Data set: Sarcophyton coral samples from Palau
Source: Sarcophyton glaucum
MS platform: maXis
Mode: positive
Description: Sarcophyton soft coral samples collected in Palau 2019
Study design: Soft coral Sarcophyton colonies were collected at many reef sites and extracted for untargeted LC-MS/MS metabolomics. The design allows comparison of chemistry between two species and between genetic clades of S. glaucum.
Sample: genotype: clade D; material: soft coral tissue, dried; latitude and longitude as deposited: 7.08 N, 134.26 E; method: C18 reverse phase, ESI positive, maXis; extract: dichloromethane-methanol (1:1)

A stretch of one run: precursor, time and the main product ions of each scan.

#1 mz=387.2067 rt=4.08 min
- minor (0-10%): 107.0621	129.0482	159.0951	161.0733	177.0380	286.1737	327.1822	341.1724	355.1773	359.1813	385.1934
- intermediate (10-50%): 124.9964
- dominant (50-100%): 285.1691	387.2069

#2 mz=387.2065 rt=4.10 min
- minor (0-10%): 93.0388	105.0412	119.0561	157.0782	286.1725	325.2008	327.1830	355.1741	359.1814	385.1909	385.2271
- intermediate (10-50%): 124.9966
- dominant (50-100%): 285.1709	387.2060

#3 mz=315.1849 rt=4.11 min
- intermediate (10-50%): 93.0420	119.0591	135.0563	161.0770
- dominant (50-100%): 105.0426	107.0586	121.0754	131.0613	133.0768	143.0620	145.0783	149.0744	157.0780	177.0717

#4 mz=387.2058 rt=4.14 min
- minor (0-10%): 119.0619	129.0446	286.1761	327.2155	359.1881	385.1832
- intermediate (10-50%): 124.9962	259.1169	285.1703	341.1679	355.1770	371.1765	385.2241
- dominant (50-100%): 387.2060

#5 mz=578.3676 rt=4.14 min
- minor (0-10%): 105.0828	133.0788	234.1181	283.0089	357.1640	359.1784	371.2108	562.3700
- intermediate (10-50%): 132.0779	560.3553	561.3585
- dominant (50-100%): 104.0797	576.3527	578.3658

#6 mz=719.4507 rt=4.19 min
- minor (0-10%): 373.1884	373.2184	389.1882	397.1922
- intermediate (10-50%): 343.2125	346.2342	372.2142	385.1929	399.2065	401.2219
- dominant (50-100%): 341.1994	342.2030	345.2310	371.2109

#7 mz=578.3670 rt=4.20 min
- minor (0-10%): 72.9984	105.0837	133.0818	178.0885	386.2092	400.2289	426.2477	562.3676
- intermediate (10-50%): 132.0778	560.3581	561.3582
- dominant (50-100%): 104.0800	578.3676

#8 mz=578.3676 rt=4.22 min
- minor (0-10%): 72.9967	105.0827	133.0815	145.0837	341.2067	386.2072	426.2418	562.3607	576.3495
- intermediate (10-50%): 132.0779	560.3551	561.3610
- dominant (50-100%): 104.0798	578.3672

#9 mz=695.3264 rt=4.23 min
- minor (0-10%): 156.0146	228.0425	237.0472	347.0854	358.1502	365.0983	371.2119	373.1930	533.2679
- intermediate (10-50%): 276.1176	536.2882	695.3277
- dominant (50-100%): 357.1481	535.2852

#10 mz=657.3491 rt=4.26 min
- intermediate (10-50%): 127.0146	133.0768	161.1115	241.1800	259.1921	325.2015	333.2296	334.2370	339.1816	342.2027	343.2143	355.1812	357.1951
- dominant (50-100%): 341.1995

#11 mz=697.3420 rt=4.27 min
- minor (0-10%): 325.2021	337.1688	347.0893	357.1479	357.1864	365.0973	397.1871	421.1271	536.2887	537.2996	694.4457	695.3273
- intermediate (10-50%): 535.2840
- dominant (50-100%): 697.3432

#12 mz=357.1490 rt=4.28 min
- minor (0-10%): 79.0242	159.0943	299.1903	315.1537
- intermediate (10-50%): 130.9767	147.0047	156.0150	158.9734	276.1164	293.0417	310.1809	311.0527
- dominant (50-100%): 355.1794	355.2173
